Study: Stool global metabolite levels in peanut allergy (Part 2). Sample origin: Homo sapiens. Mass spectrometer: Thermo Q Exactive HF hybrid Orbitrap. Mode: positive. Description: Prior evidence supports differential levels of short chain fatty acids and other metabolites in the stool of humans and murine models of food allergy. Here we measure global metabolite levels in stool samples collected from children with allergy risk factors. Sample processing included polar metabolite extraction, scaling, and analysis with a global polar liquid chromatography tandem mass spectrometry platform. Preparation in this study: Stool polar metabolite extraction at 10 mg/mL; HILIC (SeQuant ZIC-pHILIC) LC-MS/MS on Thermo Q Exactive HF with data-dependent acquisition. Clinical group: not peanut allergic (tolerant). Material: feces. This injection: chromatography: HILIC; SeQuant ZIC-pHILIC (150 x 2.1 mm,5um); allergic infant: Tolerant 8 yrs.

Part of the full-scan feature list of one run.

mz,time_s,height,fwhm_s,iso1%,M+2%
186.1130,550,1.5e5,15,-,-
218.1576,550,1.5e5,13,-,-
341.1367,550,1.5e5,9,-,-
241.0817,550,1.4e5,7,-,-
114.0667,550,1.3e5,13,-,-
152.1286,550,1.3e5,42,-,-
205.1007,550,1.2e5,8,-,-
264.1067,550,1.2e5,20,-,-
272.1252,550,1.1e5,12,-,-
218.1028,551,5.7e5,14,-,-
260.1252,551,4.7e5,20,-,-
146.0817,551,4.2e5,10,-,-
169.0976,551,4.1e5,18,-,-
144.9826,551,3.9e5,26,-,-
284.1003,551,2.9e5,20,-,-
284.0977,551,2.9e5,17,-,-
318.1676,551,2.9e5,21,-,-
115.0508,551,2.4e5,13,-,-
316.1411,551,2.4e5,20,-,-
198.1973,551,2.1e5,33,-,-
275.1223,551,1.6e5,22,-,-
260.1984,551,1.6e5,24,-,-
268.1196,551,1.5e5,9,-,-
363.1437,551,1.3e5,11,-,-
192.1231,551,1.1e5,20,-,-
264.1091,551,1.1e5,17,-,-
261.0871,551,1.1e5,8,-,-
187.1084,553,1.6e5,18,-,-
280.1405,553,1.2e5,30,-,-
100.0763,553,1.1e5,18,-,-
204.1239,554,3.3e5,18,-,-
147.0770,554,2.4e5,8,-,-
164.0745,554,2.0e5,13,-,-
277.0909,554,1.9e5,29,-,-
90.0557,554,1.3e5,16,-,-
275.1253,554,1.3e5,33,-,-
186.0768,554,1.1e5,13,-,-
174.1129,556,5.8e5,24,-,-
133.5847,556,1.8e5,16,-,-
128.0710,556,1.4e5,41,-,-
275.0751,556,1.4e5,33,-,-
174.0765,556,1.4e5,16,-,-
180.0872,556,1.2e5,12,-,-
244.1305,556,1.1e5,17,-,-
199.0974,556,1.1e5,6,-,-
224.1122,557,4.8e5,18,10,-
216.0988,557,4.7e5,13,-,-
177.0872,557,2.8e5,18,-,-
278.1248,557,2.7e5,56,-,-
214.1083,557,2.3e5,18,-,-
234.0982,557,1.8e5,54,-,-
280.1379,557,1.6e5,24,-,-
285.1546,557,1.3e5,20,-,-
334.1857,557,1.2e5,23,-,-
292.1404,557,1.1e5,42,-,-
216.0976,558,5.2e5,8,-,-
206.1028,558,3.7e5,27,-,-
218.1146,558,3.7e5,17,-,-
218.1129,558,3.2e5,21,-,-
241.1305,558,2.9e5,16,-,-
135.1021,558,2.5e5,12,-,-
325.1777,558,2.0e5,21,-,-
164.0746,558,1.9e5,9,-,-
281.1510,558,1.7e5,18,-,-
212.0741,558,1.6e5,15,-,-
292.1041,558,1.4e5,16,-,-
215.1403,558,1.1e5,12,-,-
286.1300,559,3.0e5,23,-,-
325.1742,559,2.4e5,25,-,-
257.1144,559,1.7e5,17,-,-
292.1014,559,1.3e5,27,-,-
292.1375,559,1.2e5,28,-,-
229.0348,559,1.1e5,11,-,-
205.1192,559,1.0e5,14,-,-
143.0819,561,2.9e5,9,-,-
241.1282,561,2.1e5,20,-,-
271.1668,561,1.9e5,14,-,-
226.1082,561,1.9e5,16,-,-
288.1060,561,1.8e5,63,-,-
115.7744,561,1.5e5,19,-,-
252.1065,561,1.4e5,60,-,-
116.3689,561,1.4e5,15,-,-
345.2234,561,1.1e5,16,-,-
327.1564,561,1.1e5,17,-,-
188.0922,562,5.7e5,23,-,-
286.1270,562,3.6e5,15,-,-
122.1088,562,3.6e5,9,-,-
224.0930,562,3.1e5,16,-,-
234.0962,562,2.5e5,21,-,-
270.0958,562,2.3e5,52,-,-
216.1226,562,2.2e5,31,-,-
271.1638,562,1.7e5,13,-,-
116.0257,562,1.6e5,16,-,-
298.1515,562,1.6e5,15,-,-
146.1497,562,1.4e5,13,-,-
190.1265,562,1.3e5,13,-,-
116.3680,562,1.1e5,17,-,-
254.1486,562,1.0e5,8,-,-
232.1171,563,4.7e5,20,17,-
224.0909,563,2.8e5,16,-,-
